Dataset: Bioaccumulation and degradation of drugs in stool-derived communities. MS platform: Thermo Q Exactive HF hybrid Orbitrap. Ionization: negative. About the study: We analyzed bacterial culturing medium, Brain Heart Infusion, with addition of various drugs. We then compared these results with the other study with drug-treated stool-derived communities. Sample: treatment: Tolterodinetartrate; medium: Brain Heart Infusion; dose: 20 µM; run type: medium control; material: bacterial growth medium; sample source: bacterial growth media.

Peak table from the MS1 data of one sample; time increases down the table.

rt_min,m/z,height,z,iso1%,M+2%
2.21,338.139,6.6e5,-,-,-
2.21,380.196,6.6e5,-,-,-
2.21,92.927,6.5e5,-,-,-
2.21,266.092,6.5e5,-,-,-
2.21,166.017,5.6e5,-,-,-
2.21,259.049,5.5e5,-,-,-
2.21,360.133,4.9e5,-,-,-
2.21,272.125,4.8e5,-,-,-
2.21,338.128,4.6e5,-,-,-
2.21,94.924,4.4e5,-,-,-
2.21,602.332,4.3e5,1,38,-
2.21,133.015,4.3e5,-,-,-
2.21,394.102,4.1e5,-,-,-
2.21,302.066,3.8e5,-,-,-
2.21,127.025,3.8e5,-,-,-
2.21,594.289,3.7e5,-,-,-
2.21,174.839,3.7e5,-,-,-
2.21,285.076,3.6e5,-,-,-
2.21,234.044,3.6e5,-,-,-
2.21,116.017,3.3e5,-,-,-
2.21,473.254,3.2e5,-,-,-
2.21,322.111,3.2e5,-,-,-
2.21,214.072,2.9e5,-,-,-
2.21,289.141,2.9e5,-,-,-
2.21,469.230,2.8e5,-,-,-
2.21,308.102,2.7e5,-,-,-
2.21,285.146,2.6e5,-,-,-
2.21,301.069,2.5e5,-,-,-
2.21,157.862,2.3e5,-,-,-
2.21,269.037,2.2e5,-,-,-
2.21,348.193,2.2e5,-,-,-
2.21,315.156,2.1e5,-,-,-
2.21,115.039,2.0e5,-,-,-
2.21,505.194,2.0e5,-,-,-
2.21,268.089,1.9e5,-,-,-
2.21,468.247,1.9e5,-,-,-
2.21,301.141,1.8e5,-,-,-
2.21,340.135,1.7e5,-,-,-
2.21,256.059,1.7e5,-,-,-
2.21,359.146,1.6e5,-,-,-
2.21,475.254,1.5e5,-,-,-
2.21,415.162,1.5e5,-,-,-
2.21,256.130,1.4e5,-,-,-
2.21,261.046,1.4e5,-,-,-
2.21,212.033,1.3e5,-,-,-
2.21,402.118,1.4e6,-,-,-
2.21,153.868,1.2e6,-,-,-
2.21,380.141,1.1e6,-,-,-
2.21,427.220,8.8e5,-,-,-
2.21,463.197,7.0e5,-,-,-
2.21,210.931,6.9e5,-,-,-
2.21,159.845,6.3e5,-,-,-
2.21,132.946,5.8e5,-,-,-
2.21,183.015,4.9e5,-,-,-
2.21,227.033,4.4e5,-,-,-
2.21,482.299,3.4e5,-,-,-
2.21,407.113,3.4e5,-,-,-
2.21,352.128,2.5e5,-,-,-
2.21,384.169,2.2e5,-,-,-
2.21,168.832,2.1e5,-,-,-
2.21,407.207,1.8e5,-,-,-
2.21,83.529,1.8e5,-,-,-
2.21,66.283,1.8e5,-,-,-
2.21,185.031,1.7e5,-,-,-
2.21,66.284,1.7e5,-,-,-
2.21,371.104,1.7e5,-,-,-
2.21,266.129,1.6e5,-,-,-
2.21,111.008,1.4e5,-,-,-
2.21,409.110,1.3e5,-,-,-
2.22,336.170,1.4e6,1,20,42
2.22,564.260,1.3e6,1,34,29
2.22,687.421,8.3e5,1,36,-
2.22,155.865,7.9e5,-,-,-
2.22,136.891,4.6e5,-,-,-
2.22,231.098,4.5e5,-,-,-
2.22,185.165,3.4e5,-,-,-
2.22,651.325,2.8e5,1,51,-
2.22,219.008,2.7e5,-,-,-
2.22,264.099,2.5e5,-,-,-
2.22,172.957,2.2e5,-,-,-
2.22,336.133,1.9e5,-,-,-
2.22,254.151,1.7e5,-,-,-
2.22,360.178,1.3e5,-,-,-
2.22,83.530,1.3e5,-,-,-
2.22,74.535,1.3e5,-,-,-
2.23,453.195,6.7e5,-,-,-
2.23,417.218,6.5e5,-,-,-
2.23,326.116,4.2e5,-,-,-
2.23,230.153,4.0e5,-,-,-
2.23,372.144,3.7e5,-,-,-
2.23,261.055,3.1e5,-,-,-
2.23,328.113,2.3e5,-,-,-
2.23,123.948,1.7e5,-,-,-
2.23,270.146,1.5e5,-,-,-
2.23,134.894,1.3e6,-,-,-
2.23,82.971,1.2e6,-,-,-
2.23,70.945,7.3e5,-,-,-
2.23,72.942,6.3e5,-,-,-
2.23,290.139,6.2e5,-,-,-
2.23,87.972,5.2e5,-,-,-
